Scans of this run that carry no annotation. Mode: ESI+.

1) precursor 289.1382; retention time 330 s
strong (>30%): 233.084 234.092
medium (5-30%): 235.094 247.097 248.107 261.112 273.114
weak (<5%): 167.057 194.071 195.077 221.082 245.093 246.093 259.100 260.110 270.099 271.100 272.121

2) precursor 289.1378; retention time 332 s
strong (>30%): 233.082 234.092 235.094 247.100
medium (5-30%): 222.083 232.933 248.107 248.156 249.105 261.112 273.118
weak (<5%): 170.099 221.084 233.167 259.099 260.105 287.101 287.245

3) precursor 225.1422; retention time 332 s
strong (>30%): 78.939 109.064 116.903 121.100 149.027 149.099 151.139 177.092 193.939 195.102 210.126
medium (5-30%): 135.919 148.133 149.060 151.073 181.083 185.122 194.178

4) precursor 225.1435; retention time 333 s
strong (>30%): 111.046 124.126 126.067 133.098 143.115 168.078 177.090 195.101 196.102 210.129
medium (5-30%): 85.995 107.091 143.025 151.068 154.063 200.996 208.082 210.985

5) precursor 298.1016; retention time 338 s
strong (>30%): 119.061 121.837 123.082 132.924 137.106 171.138 172.142 198.991 201.001 208.986 219.055 237.195 246.806 271.099 272.104 281.085 282.076
medium (5-30%): 60.020

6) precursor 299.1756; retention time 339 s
strong (>30%): 135.078 137.094 157.064 175.030 198.991 208.986 210.992 217.069 232.972 240.191 257.893 271.098 281.092 282.099 283.082 295.813 297.134 297.285

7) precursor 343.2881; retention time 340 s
strong (>30%): 240.230
medium (5-30%): 104.988 123.082 144.948 146.090 173.107 180.979 183.177 235.141 241.235 241.280 247.960 262.983 276.973 287.263 290.223 296.233 327.312

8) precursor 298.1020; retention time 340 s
strong (>30%): 109.095 120.076 130.042 137.097 155.880 160.799 198.990 208.994 211.105 213.135 230.282 238.201 244.920 253.946 254.088 255.123 257.201 271.099

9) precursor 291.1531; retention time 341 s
strong (>30%): 132.956 146.083 181.054 200.902 203.926 210.098 233.863 236.109 240.117 245.091 247.109 248.106 250.105 257.134 273.111 274.139 275.156 289.305

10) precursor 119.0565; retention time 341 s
strong (>30%): 91.023 92.046
medium (5-30%): 61.055 107.073

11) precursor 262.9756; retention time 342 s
strong (>30%): 261.114
medium (5-30%): 98.980 103.031 104.049 130.037 141.949 143.060 143.083 144.061 155.877 177.110 196.917 209.159 221.108 232.096 245.097 260.111
weak (<5%): 107.083

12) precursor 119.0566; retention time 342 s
strong (>30%): 119.059
medium (5-30%): 88.121 92.052 93.051 102.030

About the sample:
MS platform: impact
Preparation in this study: Sea surface water extracted on C18 or carbon solid phase; aerosol collected as sea spray; injections of 5-20 uL; reversed-phase LC on Bruker maXis Impact QTOF.
This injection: method: injection 20 uL; material: sea surface water; extract: C18 solid-phase filter
Study: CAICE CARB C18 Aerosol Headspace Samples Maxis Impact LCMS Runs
